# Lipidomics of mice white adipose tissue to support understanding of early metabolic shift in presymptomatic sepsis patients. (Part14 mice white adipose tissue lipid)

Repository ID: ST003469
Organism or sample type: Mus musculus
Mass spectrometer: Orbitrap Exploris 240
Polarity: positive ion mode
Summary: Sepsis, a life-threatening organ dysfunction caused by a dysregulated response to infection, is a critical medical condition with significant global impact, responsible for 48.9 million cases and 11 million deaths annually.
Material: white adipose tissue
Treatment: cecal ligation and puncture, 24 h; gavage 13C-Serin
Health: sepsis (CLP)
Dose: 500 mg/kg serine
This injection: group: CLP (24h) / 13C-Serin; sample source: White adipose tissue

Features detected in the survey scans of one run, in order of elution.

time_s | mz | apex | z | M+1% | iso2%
761 | 826.572 | 1.1e6 | 1 | 57 | 25
761 | 810.598 | 6.1e6 | 1 | 47 | 16
762 | 785.654 | 1.4e6 | - | - | -
762 | 872.569 | 7.1e5 | - | - | -
764 | 908.239 | 1.6e6 | - | - | -
764 | 909.239 | 1.5e6 | 1 | 80 | 61
764 | 786.657 | 6.5e5 | - | - | -
768 | 713.592 | 8.1e5 | - | - | -
768 | 670.541 | 7.4e5 | 1 | 35 | -
770 | 698.572 | 5.0e6 | 1 | 48 | 13
770 | 645.529 | 8.4e5 | - | - | -
771 | 427.284 | 4.0e6 | 1 | 31 | 6
771 | 712.587 | 1.6e6 | - | - | -
771 | 1041.300 | 1.3e6 | 1 | 85 | 61
773 | 1040.299 | 1.2e6 | - | - | -
777 | 796.585 | 5.4e6 | 1 | 52 | 17
778 | 690.567 | 1.6e6 | 1 | 47 | -
779 | 615.439 | 3.1e6 | 1 | 37 | -
780 | 365.269 | 1.1e6 | 1 | 31 | -
781 | 660.556 | 2.1e6 | 1 | 47 | -
782 | 864.648 | 1.6e6 | - | - | -
782 | 716.558 | 1.5e6 | 1 | 41 | 9
782 | 606.510 | 1.4e6 | 1 | 42 | -
782 | 548.540 | 6.7e5 | 1 | 40 | -
783 | 838.632 | 2.7e6 | 1 | 54 | -
784 | 701.568 | 8.2e5 | - | - | -
784 | 566.551 | 1.5e6 | 1 | 37 | -
784 | 540.535 | 1.5e6 | 1 | 37 | -
784 | 865.651 | 9.3e5 | 1 | 29 | -
784 | 575.465 | 6.8e5 | 1 | 36 | -
785 | 831.695 | 1.0e6 | - | - | -
785 | 679.589 | 7.0e5 | - | - | -
785 | 696.614 | 6.5e5 | 1 | 48 | -
786 | 984.237 | 4.3e6 | 1 | 95 | 88
786 | 676.552 | 1.4e6 | 1 | 59 | -
786 | 1012.268 | 1.1e6 | 1 | 97 | 82
787 | 720.554 | 6.6e5 | 1 | 48 | -
787 | 649.481 | 6.6e5 | 1 | 57 | -
787 | 644.525 | 2.6e6 | 1 | 42 | -
787 | 538.519 | 1.0e6 | 1 | 35 | -
787 | 841.683 | 9.4e5 | 1 | 60 | -
787 | 650.536 | 8.0e5 | 1 | 53 | -
787 | 798.637 | 7.4e5 | 1 | 40 | -
788 | 687.496 | 5.0e6 | 1 | 47 | 16
788 | 703.470 | 2.5e6 | - | - | -
788 | 618.546 | 2.3e6 | 1 | 46 | -
788 | 601.519 | 2.0e6 | - | - | -
788 | 724.588 | 1.2e6 | 1 | 26 | -
788 | 623.501 | 1.2e6 | 1 | 38 | -
789 | 690.603 | 5.9e6 | 1 | 47 | -
789 | 639.497 | 4.5e6 | 1 | 41 | -
789 | 774.661 | 3.5e6 | 1 | 51 | -
789 | 615.440 | 3.2e6 | 1 | 38 | 13
789 | 723.556 | 1.7e6 | 1 | 48 | -
789 | 655.469 | 1.6e6 | 1 | 39 | -
789 | 240.269 | 9.4e5 | - | - | -
789 | 760.646 | 7.3e5 | - | - | -
789 | 1191.972 | 6.7e5 | 1 | 85 | -
789 | 631.470 | 3.1e6 | 1 | 43 | 13
789 | 710.571 | 2.8e6 | 1 | 38 | -
789 | 203.179 | 1.9e6 | 1 | 22 | -
789 | 521.493 | 1.6e6 | 1 | 47 | -
789 | 337.237 | 1.6e6 | 1 | 24 | -
789 | 577.483 | 1.3e6 | 1 | 38 | -
789 | 313.274 | 1.1e6 | - | - | -
789 | 582.545 | 9.7e5 | 1 | 45 | -
789 | 626.572 | 7.1e5 | - | - | -
789 | 593.514 | 6.6e5 | - | - | -
790 | 706.598 | 6.1e6 | 1 | 46 | -
790 | 774.253 | 5.6e6 | 1 | 71 | 53
790 | 746.629 | 4.5e6 | 1 | 55 | -
790 | 685.480 | 3.7e6 | 1 | 41 | -
790 | 667.177 | 2.0e6 | 1 | 61 | 46
790 | 575.503 | 1.9e6 | 1 | 43 | -
790 | 757.227 | 1.6e6 | 1 | 67 | 58
790 | 570.509 | 1.4e6 | 1 | 37 | -
790 | 587.465 | 1.2e6 | - | - | -
790 | 427.284 | 1.1e6 | - | - | -
790 | 738.626 | 1.1e6 | - | - | -
790 | 565.482 | 7.2e5 | - | - | -
790 | 526.483 | 6.8e5 | - | - | -
791 | 732.614 | 2.1e6 | - | - | -
791 | 662.608 | 2.0e6 | 1 | 37 | -
791 | 711.496 | 2.0e6 | - | - | -
791 | 704.473 | 1.2e6 | - | - | -
791 | 778.575 | 1.2e6 | - | - | -
791 | 699.554 | 8.5e5 | - | - | -
791 | 760.225 | 8.3e5 | - | - | -
791 | 837.617 | 8.3e5 | - | - | -
791 | 802.656 | 6.7e5 | - | - | -
791 | 1196.219 | 6.7e5 | - | - | -
791 | 695.522 | 4.0e6 | 1 | 46 | -
791 | 540.535 | 2.5e6 | 1 | 49 | -
791 | 824.653 | 1.4e6 | - | - | -
791 | 638.535 | 1.0e6 | - | - | -
791 | 761.652 | 9.9e5 | - | - | -
791 | 776.617 | 8.4e5 | - | - | -
792 | 676.588 | 4.3e6 | 1 | 47 | -
792 | 517.459 | 2.8e6 | 1 | 39 | -
792 | 554.551 | 2.5e6 | 1 | 55 | -
792 | 733.538 | 2.2e6 | 1 | 48 | -
792 | 725.567 | 1.5e6 | 1 | 57 | -
792 | 238.253 | 1.4e6 | - | - | -
792 | 203.086 | 1.4e6 | - | - | -
792 | 784.645 | 1.3e6 | 1 | 73 | -
792 | 1099.318 | 1.1e6 | - | - | -
792 | 770.630 | 1.0e6 | - | - | -
792 | 803.589 | 1.0e6 | - | - | -
792 | 741.545 | 9.4e5 | - | - | -
792 | 787.668 | 7.3e5 | - | - | -
792 | 268.978 | 6.8e5 | - | - | -
792 | 752.557 | 6.5e5 | - | - | -
793 | 641.456 | 4.6e6 | 1 | 44 | -
793 | 1113.334 | 3.0e6 | - | - | -
793 | 776.675 | 2.6e6 | 1 | 59 | -
793 | 1073.460 | 2.2e6 | - | - | -
793 | 1094.238 | 2.2e6 | 1 | 99 | 77
793 | 1093.237 | 1.9e6 | - | - | -
793 | 1073.156 | 1.9e6 | - | - | -
793 | 1073.430 | 1.5e6 | - | - | -
793 | 1073.186 | 1.4e6 | - | - | -
793 | 359.029 | 1.3e6 | - | - | -
793 | 299.062 | 1.3e6 | - | - | -
793 | 774.569 | 9.6e5 | - | - | -
793 | 355.070 | 9.5e5 | - | - | -
793 | 642.546 | 9.1e5 | - | - | -
793 | 749.511 | 9.0e5 | - | - | -
793 | 817.604 | 8.9e5 | - | - | -
793 | 787.077 | 8.1e5 | - | - | -
793 | 449.435 | 7.7e5 | - | - | -
793 | 776.573 | 7.6e5 | - | - | -
793 | 1082.302 | 7.6e5 | - | - | -
793 | 526.431 | 7.6e5 | - | - | -
793 | 836.616 | 7.6e5 | - | - | -
793 | 203.081 | 7.5e5 | - | - | -
793 | 438.379 | 6.8e5 | - | - | -
793 | 785.076 | 6.8e5 | - | - | -
793 | 648.556 | 6.0e6 | 1 | 49 | -
793 | 365.269 | 3.3e6 | 1 | 30 | -
793 | 762.661 | 2.7e6 | - | - | -
793 | 716.557 | 2.1e6 | 1 | 39 | -
793 | 779.576 | 1.2e6 | 1 | 61 | -
793 | 1136.253 | 1.1e6 | 1 | 73 | -
793 | 844.612 | 1.1e6 | - | - | -
793 | 890.661 | 1.1e6 | - | - | -
793 | 1244.001 | 1.0e6 | 1 | 95 | -
793 | 759.564 | 1.0e6 | 3 | 81 | -
793 | 603.498 | 9.1e5 | - | - | -
793 | 789.081 | 7.9e5 | 2 | 66 | -
793 | 811.602 | 7.6e5 | - | - | -
793 | 825.657 | 7.4e5 | - | - | -
793 | 1014.262 | 7.0e5 | - | - | -
794 | 1040.300 | 3.8e6 | 1 | 104 | 96
794 | 967.209 | 1.3e6 | 1 | 79 | 92
794 | 819.727 | 1.2e6 | - | - | -
794 | 834.615 | 1.0e6 | - | - | -
794 | 816.098 | 8.9e5 | - | - | -
794 | 753.556 | 8.6e5 | - | - | -
794 | 389.397 | 8.3e5 | - | - | -
794 | 805.592 | 7.9e5 | - | - | -
794 | 740.547 | 7.0e5 | - | - | -
794 | 790.534 | 6.9e5 | - | - | -
795 | 646.541 | 5.5e6 | 1 | 39 | -
795 | 768.551 | 3.9e6 | 1 | 47 | 23
795 | 754.575 | 3.6e6 | 1 | 44 | -
795 | 702.568 | 3.5e6 | 1 | 39 | -
795 | 1260.034 | 3.3e6 | 1 | 102 | 47
795 | 778.691 | 3.0e6 | 1 | 50 | -
795 | 750.660 | 2.0e6 | - | - | -
795 | 339.289 | 1.8e6 | - | - | -
795 | 801.588 | 1.5e6 | - | - | -
795 | 1059.257 | 1.3e6 | 1 | 72 | -
795 | 810.720 | 8.4e5 | - | - | -
795 | 819.657 | 7.9e5 | - | - | -
795 | 892.663 | 7.7e5 | - | - | -
795 | 692.619 | 7.2e5 | - | - | -
795 | 592.566 | 7.2e5 | - | - | -
795 | 830.734 | 7.0e5 | - | - | -
795 | 852.501 | 6.8e5 | - | - | -
795 | 737.648 | 6.6e5 | - | - | -
795 | 727.585 | 4.7e6 | - | - | -
795 | 687.592 | 4.7e6 | 1 | 45 | -
795 | 601.519 | 4.0e6 | 1 | 41 | -
795 | 537.487 | 3.2e6 | 1 | 30 | -
795 | 764.676 | 3.1e6 | 1 | 58 | -
795 | 554.514 | 3.1e6 | 1 | 46 | -
795 | 619.529 | 3.0e6 | - | - | -
795 | 610.577 | 2.2e6 | 1 | 47 | -
795 | 337.274 | 1.7e6 | - | - | -
795 | 624.237 | 1.6e6 | 1 | 48 | -
795 | 743.554 | 1.5e6 | - | - | -
795 | 465.430 | 1.2e6 | - | - | -
795 | 487.414 | 1.2e6 | - | - | -
795 | 1058.255 | 1.1e6 | - | - | -
795 | 828.858 | 1.1e6 | - | - | -
795 | 738.658 | 1.0e6 | - | - | -
795 | 766.654 | 9.9e5 | - | - | -
795 | 818.101 | 8.4e5 | - | - | -
795 | 515.446 | 8.3e5 | - | - | -
795 | 559.470 | 8.2e5 | - | - | -
795 | 299.222 | 8.1e5 | - | - | -
795 | 650.535 | 6.7e5 | - | - | -
795 | 651.497 | 6.7e5 | - | - | -
795 | 596.559 | 6.7e5 | - | - | -
796 | 772.583 | 2.1e6 | 1 | 56 | -
796 | 556.494 | 1.4e6 | - | - | -
796 | 771.609 | 1.1e6 | - | - | -
796 | 561.449 | 1.0e6 | - | - | -
797 | 604.530 | 6.8e5 | - | - | -
797 | 435.420 | 6.8e5 | - | - | -
797 | 663.496 | 3.7e6 | 1 | 49 | -
797 | 714.568 | 2.8e6 | 1 | 44 | -
797 | 714.603 | 9.6e5 | - | - | -
797 | 830.608 | 9.1e5 | - | - | -
797 | 313.274 | 8.3e5 | - | - | -
797 | 766.574 | 7.3e5 | - | - | -
798 | 661.560 | 4.8e6 | - | - | -
798 | 491.446 | 3.9e6 | 1 | 36 | -
798 | 626.534 | 2.5e6 | 1 | 42 | -
798 | 682.597 | 1.6e6 | 1 | 53 | -
798 | 467.446 | 1.5e6 | - | - | -
798 | 785.583 | 1.0e6 | - | - | -
798 | 777.575 | 9.9e5 | - | - | -
798 | 700.589 | 7.8e5 | - | - | -
798 | 1298.342 | 7.4e5 | - | - | -
798 | 630.582 | 7.2e5 | - | - | -
798 | 805.095 | 6.9e5 | - | - | -
798 | 674.572 | 5.4e6 | 1 | 56 | -
798 | 495.477 | 3.9e6 | - | - | -
798 | 212.237 | 2.9e6 | - | - | -
798 | 568.566 | 2.0e6 | - | - | -
798 | 796.585 | 1.8e6 | 1 | 66 | -
798 | 615.498 | 1.7e6 | 1 | 54 | -
798 | 866.665 | 1.6e6 | - | - | -
798 | 822.602 | 1.5e6 | 1 | 76 | -
798 | 790.583 | 1.4e6 | - | - | -
798 | 648.592 | 1.3e6 | 1 | 48 | -
798 | 817.679 | 1.3e6 | - | - | -
798 | 774.251 | 1.0e6 | 1 | 64 | 82
798 | 1252.283 | 7.9e5 | - | - | -
798 | 689.593 | 7.6e5 | - | - | -
798 | 790.466 | 7.1e5 | - | - | -
798 | 823.355 | 6.7e5 | - | - | -
799 | 773.654 | 3.8e6 | 1 | 56 | -
799 | 746.606 | 1.9e6 | 1 | 40 | -
799 | 813.685 | 1.9e6 | 1 | 62 | -
799 | 808.666 | 1.7e6 | 1 | 45 | -
799 | 708.557 | 1.7e6 | 1 | 52 | -
799 | 812.223 | 1.1e6 | 2 | 57 | -
799 | 852.249 | 8.4e5 | - | - | -
799 | 1215.970 | 7.5e5 | - | - | -
799 | 813.975 | 6.9e5 | - | - | -
800 | 706.598 | 6.2e6 | 1 | 41 | -
800 | 385.274 | 4.9e6 | 1 | 24 | -
800 | 762.660 | 3.0e6 | 1 | 52 | -
800 | 647.501 | 2.0e6 | 1 | 46 | -
800 | 776.617 | 2.0e6 | 1 | 42 | -
800 | 625.519 | 1.6e6 | - | - | -
800 | 711.554 | 1.6e6 | 1 | 46 | -
800 | 509.493 | 1.4e6 | - | - | -
800 | 240.269 | 1.1e6 | - | - | -
800 | 796.921 | 7.8e5 | - | - | -
800 | 835.990 | 6.8e5 | - | - | -
800 | 503.446 | 3.1e6 | 1 | 36 | -
800 | 639.575 | 3.0e6 | - | - | -
800 | 579.498 | 2.0e6 | 1 | 38 | -
800 | 835.616 | 1.3e6 | - | - | -
800 | 1179.970 | 9.5e5 | 1 | 100 | -
800 | 804.929 | 9.3e5 | - | - | -
800 | 337.237 | 8.5e5 | - | - | -
800 | 749.888 | 8.3e5 | - | - | -
800 | 788.914 | 7.3e5 | - | - | -
800 | 699.552 | 6.7e5 | - | - | -
800 | 461.435 | 6.6e5 | - | - | -
801 | 694.598 | 3.6e6 | 1 | 50 | -
801 | 1205.986 | 1.6e6 | 1 | 81 | -
801 | 618.546 | 1.5e6 | - | - | -
801 | 888.652 | 7.5e5 | - | - | -
801 | 824.653 | 7.5e5 | - | - | -
801 | 221.190 | 7.4e5 | - | - | -
802 | 657.507 | 4.1e6 | 1 | 45 | -
802 | 764.677 | 3.3e6 | - | - | -
802 | 713.566 | 1.9e6 | - | - | -
802 | 673.479 | 1.7e6 | 1 | 40 | -
802 | 764.572 | 1.4e6 | - | - | -
802 | 429.300 | 1.1e6 | - | - | -
802 | 772.618 | 1.1e6 | - | - | -
802 | 299.222 | 1.1e6 | - | - | -
802 | 689.512 | 9.5e5 | 1 | 47 | -
802 | 692.618 | 8.1e5 | - | - | -
802 | 701.566 | 7.4e5 | - | - | -
802 | 843.623 | 6.9e5 | - | - | -
802 | 771.611 | 6.7e5 | - | - | -
802 | 605.514 | 3.7e6 | 1 | 42 | -
802 | 680.580 | 3.6e6 | 1 | 47 | -
802 | 736.643 | 1.4e6 | 1 | 71 | -
802 | 806.598 | 1.1e6 | - | - | -
803 | 686.572 | 3.6e6 | 1 | 39 | -
803 | 649.558 | 1.8e6 | - | - | -
803 | 696.613 | 1.6e6 | 1 | 47 | -
803 | 908.238 | 1.5e6 | 1 | 86 | 72
803 | 700.589 | 1.2e6 | - | - | -
803 | 605.584 | 1.2e6 | 1 | 53 | -
803 | 570.547 | 8.1e5 | - | - | -
803 | 1072.234 | 7.7e5 | - | - | -
803 | 1074.235 | 6.9e5 | - | - | -
803 | 766.654 | 6.7e5 | - | - | -
803 | 777.236 | 6.6e5 | - | - | -
804 | 663.496 | 4.5e6 | 1 | 47 | -
804 | 1044.204 | 4.3e6 | 1 | 98 | 102
804 | 365.269 | 2.2e6 | 1 | 25 | -
804 | 1232.002 | 1.5e6 | 1 | 80 | 34
804 | 547.509 | 1.4e6 | - | - | -
804 | 569.570 | 7.9e5 | - | - | -
804 | 824.610 | 7.6e5 | - | - | -
804 | 807.611 | 7.6e5 | - | - | -
804 | 1250.283 | 6.6e5 | 1 | 105 | -
804 | 772.648 | 6.1e6 | - | - | -
804 | 565.567 | 4.5e6 | 1 | 34 | -
804 | 851.662 | 3.9e6 | - | - | -
804 | 737.511 | 3.7e6 | 1 | 44 | 18
804 | 638.656 | 3.0e6 | 1 | 55 | -
804 | 852.654 | 2.8e6 | 1 | 45 | -
804 | 1100.267 | 2.6e6 | 1 | 106 | 107
804 | 679.470 | 2.5e6 | - | - | -
804 | 695.522 | 2.4e6 | - | - | -
804 | 1192.316 | 1.7e6 | 1 | 66 | 38
804 | 711.495 | 1.2e6 | 1 | 48 | -
804 | 1139.251 | 7.5e5 | - | - | -
805 | 744.614 | 5.8e6 | 1 | 56 | -
805 | 848.618 | 1.2e6 | 1 | 56 | -
805 | 1195.222 | 9.9e5 | - | - | -
805 | 1197.220 | 7.3e5 | - | - | -
806 | 727.584 | 4.4e6 | - | - | -
806 | 629.454 | 3.5e6 | 1 | 42 | 18
806 | 540.535 | 3.1e6 | 1 | 35 | -
806 | 512.504 | 3.0e6 | 1 | 37 | -
806 | 526.519 | 2.4e6 | 1 | 39 | -
806 | 682.635 | 1.3e6 | 1 | 61 | -
806 | 505.402 | 1.1e6 | - | - | -
806 | 591.499 | 9.5e5 | - | - | -
806 | 955.867 | 9.0e5 | - | - | -
806 | 798.594 | 8.7e5 | 1 | 66 | -
806 | 380.288 | 7.2e5 | - | - | -
806 | 730.599 | 5.8e6 | - | - | -
806 | 803.668 | 5.5e6 | 1 | 59 | 22
806 | 723.496 | 4.9e6 | 1 | 51 | -
806 | 804.592 | 1.1e6 | 1 | 79 | -
806 | 744.206 | 7.9e5 | - | - | -
806 | 745.207 | 7.1e5 | - | - | -
807 | 580.530 | 1.7e6 | 1 | 34 | -
807 | 924.270 | 1.6e6 | 1 | 93 | -
808 | 649.517 | 5.7e6 | 1 | 42 | 9
808 | 675.496 | 4.2e6 | 1 | 42 | 12
808 | 691.470 | 1.6e6 | 1 | 51 | -
808 | 665.494 | 1.4e6 | 1 | 46 | -
808 | 427.284 | 1.4e6 | - | - | -
808 | 698.571 | 1.3e6 | - | - | -
808 | 311.237 | 1.1e6 | - | - | -
808 | 563.503 | 1.1e6 | 1 | 47 | -
808 | 672.592 | 7.2e5 | - | - | -
808 | 368.425 | 6.8e5 | - | - | -
808 | 686.608 | 6.5e5 | - | - | -
808 | 754.600 | 2.2e6 | 1 | 53 | -
808 | 712.587 | 1.1e6 | - | - | -
808 | 603.535 | 1.0e6 | 1 | 56 | -
808 | 867.667 | 1.0e6 | - | - | -
808 | 477.467 | 8.4e5 | - | - | -
808 | 479.483 | 8.3e5 | - | - | -
808 | 715.584 | 6.6e5 | - | - | -
808 | 531.476 | 6.6e5 | - | - | -
809 | 541.483 | 1.9e6 | 1 | 41 | -
809 | 699.496 | 1.3e6 | 1 | 55 | -
809 | 563.465 | 3.5e6 | 1 | 32 | -
809 | 509.493 | 2.1e6 | 1 | 37 | -
809 | 582.582 | 1.6e6 | 1 | 39 | -
809 | 341.305 | 1.6e6 | 1 | 27 | -
809 | 664.624 | 1.2e6 | 1 | 35 | -
809 | 579.439 | 1.1e6 | - | - | -
809 | 562.519 | 9.7e5 | - | - | -
809 | 586.540 | 8.2e5 | - | - | -
809 | 600.556 | 7.9e5 | 1 | 42 | -
810 | 558.509 | 5.7e6 | 1 | 39 | 8
810 | 774.635 | 5.3e6 | 1 | 44 | -
810 | 587.465 | 4.0e6 | 1 | 37 | -
810 | 708.615 | 3.9e6 | 1 | 51 | -
810 | 657.507 | 2.4e6 | 1 | 40 | -
810 | 481.462 | 2.3e6 | 1 | 39 | -
810 | 786.308 | 2.1e6 | 1 | 79 | 55
810 | 638.607 | 1.7e6 | 1 | 41 | -
810 | 1190.314 | 1.5e6 | 1 | 105 | -
810 | 1012.267 | 1.5e6 | 1 | 76 | 86
810 | 855.697 | 1.3e6 | 1 | 55 | -
810 | 1027.283 | 1.2e6 | 1 | 67 | -
810 | 603.438 | 1.2e6 | - | - | -
810 | 1026.283 | 1.2e6 | - | - | -
810 | 722.529 | 1.1e6 | - | - | -
810 | 365.269 | 1.1e6 | - | - | -
810 | 614.572 | 1.1e6 | - | - | -
810 | 969.211 | 9.1e5 | - | - | -
